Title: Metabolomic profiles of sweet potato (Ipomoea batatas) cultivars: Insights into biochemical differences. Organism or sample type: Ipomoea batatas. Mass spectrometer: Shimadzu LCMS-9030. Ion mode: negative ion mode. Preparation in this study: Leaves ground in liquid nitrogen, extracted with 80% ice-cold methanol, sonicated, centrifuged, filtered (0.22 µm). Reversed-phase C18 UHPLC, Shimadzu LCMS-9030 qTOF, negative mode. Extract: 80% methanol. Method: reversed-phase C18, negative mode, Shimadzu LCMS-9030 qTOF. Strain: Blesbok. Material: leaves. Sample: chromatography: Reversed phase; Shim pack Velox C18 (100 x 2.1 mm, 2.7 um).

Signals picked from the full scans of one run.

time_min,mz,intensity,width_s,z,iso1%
10.68,809.5138,1.1e3,1,-,-
10.72,711.4983,9.7e2,53,-,-
10.79,660.4707,1.2e3,26,-,-
10.81,415.3227,9.7e2,9,-,-
10.82,809.5226,8.8e2,7,-,-
10.82,987.6288,9.6e2,11,-,-
10.82,441.3382,1.7e3,5,-,-
10.87,112.9852,1.3e3,2,-,-
10.91,669.4519,8.4e2,23,-,-
10.93,383.3537,2.2e3,8,1,34
10.93,709.4832,1.0e3,3,-,-
10.93,785.5631,8.6e2,6,-,-
10.95,784.5597,1.5e3,8,-,-
10.97,809.5192,8.6e2,3,-,-
10.99,659.4672,2.8e3,37,-,-
10.99,819.5279,1.8e3,8,-,-
11.02,820.5325,9.7e2,10,-,-
11.02,809.5157,8.8e2,1,-,-
11.02,983.5974,1.1e3,8,-,-
11.06,760.5595,1.8e3,8,-,-
11.07,742.5490,1.2e3,8,1,61
11.07,761.5633,8.4e2,9,-,-
11.11,441.3382,2.8e3,9,-,-
11.12,442.3413,1.2e3,7,-,-
11.27,134.8943,1.3e3,12,-,-
11.37,298.8075,8.6e2,15,-,-
11.41,242.9438,9.8e2,4,-,-
11.45,174.9559,2.2e3,18,-,-
11.46,170.8331,1.3e3,8,-,-
11.47,168.8360,8.6e2,10,-,-
11.48,172.8305,1.1e3,10,-,-
11.55,160.8417,1.3e3,9,-,-
11.55,162.8389,1.3e3,10,-,-
11.60,264.8735,9.0e2,1,-,-
11.61,472.8344,1.3e3,22,-,-
11.61,229.8742,8.5e2,13,-,-
11.62,310.8618,1.0e3,5,-,-
11.63,258.9160,1.5e3,36,-,-
11.63,326.9038,1.1e3,10,-,-
11.64,320.8863,1.5e3,22,-,-
11.64,342.8220,1.4e3,2,-,-
11.65,310.8612,1.0e3,2,-,-
11.65,221.9468,1.4e3,18,-,-
11.66,170.8708,1.1e3,16,-,-
11.66,424.8189,1.0e3,23,-,-
11.66,211.9179,8.4e2,12,-,-
11.70,342.8223,1.6e3,2,-,-
11.71,470.8269,1.4e3,16,-,-
11.71,406.8615,8.9e2,11,-,-
11.72,478.7900,9.7e2,19,-,-
11.72,240.9109,8.3e2,25,-,-
11.72,312.8520,1.5e3,16,-,-
11.72,414.7550,1.4e3,16,-,-
11.73,408.7886,9.2e2,3,-,-
11.73,335.8623,1.2e3,18,-,-
11.75,322.8798,2.3e3,17,-,-
11.75,484.8033,1.5e3,14,-,-
11.75,410.8043,2.3e3,16,-,-
11.76,180.8994,2.3e3,28,-,-
11.76,102.9484,1.4e3,20,-,-
11.76,297.8299,8.3e2,5,-,-
11.77,300.8326,1.1e3,20,-,-
11.77,466.8175,8.6e2,19,-,-
11.77,386.8419,2.9e3,21,-,-
11.77,326.8305,2.5e3,19,-,-
11.77,264.8743,1.6e3,21,-,-
11.77,476.7767,1.3e3,18,-,-
11.77,252.8297,1.1e3,20,-,-
11.78,132.8675,1.3e3,23,-,-
11.78,376.8514,1.2e3,20,-,-
11.78,316.8018,1.1e3,20,-,-
11.78,338.8703,1.8e3,12,-,-
11.78,309.8654,1.2e3,14,-,-
11.79,498.7846,1.2e3,17,-,-
11.79,352.8544,1.1e3,17,-,-
11.79,554.7204,2.1e3,15,-,-
11.79,408.7914,1.1e3,10,-,-
11.79,330.8127,8.6e2,2,-,-
11.81,262.8585,2.1e3,17,-,-
11.81,328.8292,1.3e3,9,-,-
11.81,492.7719,1.1e3,21,-,-
11.82,310.8635,1.4e3,16,-,-
11.82,340.8361,2.5e3,22,-,-
11.82,306.8682,1.3e3,17,-,-
11.82,337.8613,1.0e3,14,-,-
11.82,307.8568,2.4e3,33,-,-
11.82,396.7892,1.6e3,14,-,-
11.83,298.8352,2.5e3,21,-,-
11.83,342.8204,1.9e3,21,-,-
11.83,424.7843,2.6e3,17,-,-
11.83,196.8874,2.1e3,27,-,-
11.83,334.8641,9.7e2,16,-,-
11.84,502.7626,9.6e2,17,-,-
11.84,404.8470,1.0e3,24,-,-
11.85,395.7825,1.0e3,14,-,-
11.85,338.8747,1.0e3,1,-,-
11.86,456.7561,1.2e3,19,-,-
11.87,338.8653,1.6e3,2,-,-
11.87,182.8968,9.3e2,26,-,-
11.87,278.8534,8.4e2,22,-,-
11.88,134.8650,1.4e3,26,-,-
11.91,344.8232,8.8e2,2,-,-
11.91,338.8640,1.3e3,4,-,-
11.92,453.7877,1.0e3,16,-,-
11.92,136.9095,1.1e3,29,-,-
